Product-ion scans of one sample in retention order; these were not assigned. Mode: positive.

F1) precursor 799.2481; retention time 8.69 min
[59.063,10] [184.071,4]
[184.083,11] [217.017,30]
[411.047,62] [605.070,47]
[760.577,13] [778.626,9]
[781.550,7] [799.243,100]

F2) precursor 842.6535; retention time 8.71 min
[116.969,6] [184.074,61]
[185.077,4] [195.035,100]
[630.615,5] [784.583,20]

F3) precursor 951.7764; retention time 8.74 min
[59.063,3] [184.075,1]
[757.564,2] [757.630,1]
[808.571,1] [811.602,1]
[853.666,1] [866.669,3]
[866.694,1] [891.629,6]
[900.674,1] [951.770,100]

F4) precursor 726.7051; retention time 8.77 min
[59.063,10] [165.091,3]
[543.493,1] [668.591,2]
[668.622,10] [709.642,15]
[726.702,100]

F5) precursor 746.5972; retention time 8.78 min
[184.072,15] [195.039,1]
[197.080,1] [369.355,2]
[605.543,5] [647.439,2]
[746.602,100]

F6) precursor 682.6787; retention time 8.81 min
[59.063,14] [109.095,5]
[250.251,4] [251.253,13]
[264.275,8] [383.303,20]
[383.331,17] [411.355,12]
[437.367,10] [465.394,15]
[493.422,52] [493.456,12]
[496.262,19] [521.463,16]
[553.337,10] [601.610,17]
[609.395,27] [619.627,75]
[637.606,6] [637.630,16]
[664.649,36] [665.434,10]
[665.455,22] [665.465,18]
[682.684,100]

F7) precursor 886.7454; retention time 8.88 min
[571.472,8] [573.487,14]
[589.480,5] [595.473,10]
[597.486,8] [599.508,5]
[851.712,100] [886.742,96]

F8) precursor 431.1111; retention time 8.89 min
[116.968,11] [195.036,54]
[237.083,100] [431.114,16]

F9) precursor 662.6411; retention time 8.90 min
[262.252,29] [280.263,5]
[626.616,6] [644.631,100]
[662.635,82]

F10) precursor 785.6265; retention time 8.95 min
[184.073,100] [185.075,8]
[261.218,5] [310.309,8]
[433.349,4] [490.399,20]
[596.459,8] [597.490,4]
[688.536,4] [725.570,7]
[749.612,12] [767.639,4]
[768.571,5] [768.614,9]

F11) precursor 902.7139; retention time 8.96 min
[59.063,5] [184.073,7]
[195.035,21] [253.088,100]
[708.692,15] [843.608,5]
[844.654,7]

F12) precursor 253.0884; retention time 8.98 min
[59.063,45] [116.968,70]
[134.978,7] [195.036,100]
[253.088,9]

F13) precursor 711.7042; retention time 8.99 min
[59.065,12] [60.066,2]
[264.266,2] [264.277,1]
[632.635,24] [632.685,4]
[650.628,1] [650.653,4]
[693.660,5] [711.705,100]

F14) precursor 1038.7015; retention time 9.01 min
[195.036,43] [371.054,68]
[389.066,100] [844.671,14]
[985.743,7] [1021.835,8]
[1038.705,14]

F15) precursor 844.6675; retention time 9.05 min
[116.968,2] [184.073,9]
[195.036,47] [632.634,3]
[786.601,16] [844.677,100]

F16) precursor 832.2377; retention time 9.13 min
[125.001,2] [147.066,2]
[184.072,15] [185.077,2]
[221.084,4] [267.008,1]
[281.049,7] [299.063,1]
[341.024,3] [355.070,24]
[400.980,1] [415.034,3]
[429.095,5] [503.112,5]
[577.127,2] [599.486,1]
[600.504,1] [600.520,2]
[602.515,1] [649.520,2]
[773.499,1] [814.666,1]
[832.243,100]

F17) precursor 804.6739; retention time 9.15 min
[184.073,13] [495.431,1]
[545.443,1] [573.490,3]
[575.501,4] [577.506,1]
[599.504,1] [601.511,1]
[621.492,4] [745.477,3]
[746.596,1] [802.128,1]
[804.680,100]

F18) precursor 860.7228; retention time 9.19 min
[184.074,1] [195.034,8]
[243.215,2] [261.215,2]
[277.215,1] [315.237,1]
[539.415,1] [547.474,8]
[549.474,1] [549.490,4]
[561.452,14] [563.464,17]
[565.485,8] [573.450,2]
[573.482,5] [575.496,11]
[575.522,1] [577.516,3]
[587.464,16] [589.483,5]
[599.497,3] [601.511,7]
[603.541,5] [615.498,13]
[647.505,1] [649.510,2]
[649.523,1] [666.633,1]
[802.651,2] [802.669,4]
[802.691,1] [825.692,7]
[825.734,1] [843.614,2]
[843.708,17] [860.726,100]

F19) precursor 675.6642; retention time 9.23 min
[360.353,65] [640.629,100]
[675.664,23]

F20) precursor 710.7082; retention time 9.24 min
[59.063,4] [360.354,8]
[409.331,6] [411.347,100]
[437.365,68] [439.377,34]
[465.393,82] [467.411,20]
[493.420,61] [495.439,7]
[521.458,56] [523.474,13]
[549.483,45] [577.517,27]
[640.621,6] [647.677,6]
[675.629,5] [692.691,4]
[710.711,53]

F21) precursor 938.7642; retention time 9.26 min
[184.074,1] [279.098,2]
[280.102,2] [285.220,1]
[577.516,2] [599.509,3]
[600.489,1] [601.513,5]
[605.564,3] [617.518,3]
[618.516,1] [619.521,3]
[620.514,1] [621.493,1]
[621.513,1] [621.531,2]
[621.566,1] [625.510,2]
[625.533,2] [640.644,1]
[641.512,8] [643.521,6]
[647.508,4] [651.549,1]
[680.616,7] [744.589,5]
[878.550,3] [878.576,1]
[880.710,19] [903.745,21]
[903.808,1] [921.719,3]
[921.747,3] [921.763,4]
[921.802,2] [938.765,100]

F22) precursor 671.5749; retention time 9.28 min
[313.301,12] [369.350,100]
[370.347,21] [397.362,8]
[636.577,7] [636.609,51]
[671.569,92]

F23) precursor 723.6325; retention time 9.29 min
[59.062,10] [369.350,2]
[450.365,1] [607.397,3]
[660.684,8] [663.436,5]
[688.624,1] [723.640,100]

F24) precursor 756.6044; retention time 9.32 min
[100.114,2] [184.071,3]
[337.241,16] [355.250,8]
[397.294,3] [483.364,1]
[696.585,33] [714.613,3]
[756.606,100]

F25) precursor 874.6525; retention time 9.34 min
[217.018,32] [680.619,69]
[874.650,100]

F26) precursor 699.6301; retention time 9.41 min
[59.063,8] [342.309,1]
[360.349,13] [366.316,1]
[398.329,2] [411.339,1]
[412.350,3] [426.366,6]
[426.393,1] [440.376,2]
[482.424,2] [566.514,2]
[579.524,2] [580.528,3]
[640.604,5] [640.633,29]
[664.623,9] [697.348,3]
[699.637,100]

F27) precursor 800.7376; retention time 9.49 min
[184.073,13] [264.271,19]
[502.498,22] [577.503,4]
[782.738,100]

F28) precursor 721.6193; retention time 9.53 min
[59.062,8] [59.068,1]
[184.076,1] [721.624,100]

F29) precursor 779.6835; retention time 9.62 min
[59.063,9] [221.044,3]
[237.042,6] [467.412,5]
[473.333,2] [474.327,5]
[479.305,3] [491.344,2]
[492.339,6] [575.490,2]
[596.455,3] [726.597,3]
[732.578,5] [744.626,42]
[762.618,3] [762.643,3]
[779.682,100]

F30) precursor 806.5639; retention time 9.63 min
[59.063,7] [60.067,1]
[184.073,11] [501.682,1]
[501.715,1] [575.492,1]
[577.534,1] [613.893,1]
[623.499,2] [746.502,1]
[747.498,5] [789.657,1]
[806.563,100]

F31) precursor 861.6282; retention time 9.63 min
[195.039,3] [573.474,2]
[574.491,4] [576.506,1]
[601.521,9] [602.523,18]
[844.764,2] [858.865,1]
[861.636,100]

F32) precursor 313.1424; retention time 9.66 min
[91.055,59] [149.022,100]
[205.089,27] [296.231,7]

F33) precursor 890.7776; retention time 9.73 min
[339.290,1] [491.371,1]
[545.458,4] [569.453,2]
[571.473,2] [573.488,2]
[575.502,14] [577.518,15]
[589.483,2] [591.494,18]
[593.512,6] [595.477,2]
[599.500,4] [601.522,1]
[603.534,5] [617.510,25]
[747.611,1] [855.736,7]
[873.692,3] [873.750,12]
[890.770,100]

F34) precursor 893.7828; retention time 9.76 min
[261.222,5] [595.473,27]
[596.476,54] [597.487,51]
[598.492,100] [599.500,7]
[600.504,13] [858.703,7]
[876.716,71]

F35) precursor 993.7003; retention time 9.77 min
[116.968,6] [195.036,100]
[648.499,5] [648.525,5]
[848.664,4] [993.710,80]

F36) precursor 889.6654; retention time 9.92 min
[573.480,1] [576.504,4]
[590.486,2] [592.498,1]
[601.513,13] [602.521,28]
[603.529,2] [604.534,1]
[872.732,2] [889.665,100]

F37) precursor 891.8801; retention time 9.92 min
[217.191,7] [576.485,20]
[576.506,13] [577.521,23]
[578.512,14] [578.531,20]
[580.527,6] [590.481,6]
[591.466,14] [591.541,9]
[592.492,40] [593.496,6]
[594.540,9] [600.509,9]
[602.494,17] [602.527,42]
[603.522,100] [604.529,87]
[606.537,23] [617.503,15]
[617.527,6] [617.552,6]
[618.513,22] [618.539,15]
[856.725,10] [874.746,43]
[874.774,28]

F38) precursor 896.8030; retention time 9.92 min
[261.221,5] [595.471,5]
[596.474,21] [597.482,44]
[598.490,78] [599.495,100]
[600.505,78] [601.508,82]
[603.522,4] [861.719,11]
[878.720,4] [879.733,97]
[893.880,5]

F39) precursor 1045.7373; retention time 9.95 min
[116.967,5] [195.036,100]
[851.687,5] [1045.740,88]

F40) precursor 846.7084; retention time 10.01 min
[261.220,4] [263.235,4]
[545.454,13] [546.459,29]
[547.467,54] [548.474,87]
[549.479,100] [550.490,41]
[551.493,39] [571.470,5]
[572.473,15] [573.481,27]
[574.490,26] [575.493,31]
[576.505,5] [577.509,5]
[599.503,17] [600.506,61]
[601.509,84] [602.523,5]
[603.524,8] [811.704,11]
[829.717,71]

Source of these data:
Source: Homo sapiens
Time: 3 months
Material: serum
Treatment: aromatase inhibitor therapy
Method: positive mode
Clinical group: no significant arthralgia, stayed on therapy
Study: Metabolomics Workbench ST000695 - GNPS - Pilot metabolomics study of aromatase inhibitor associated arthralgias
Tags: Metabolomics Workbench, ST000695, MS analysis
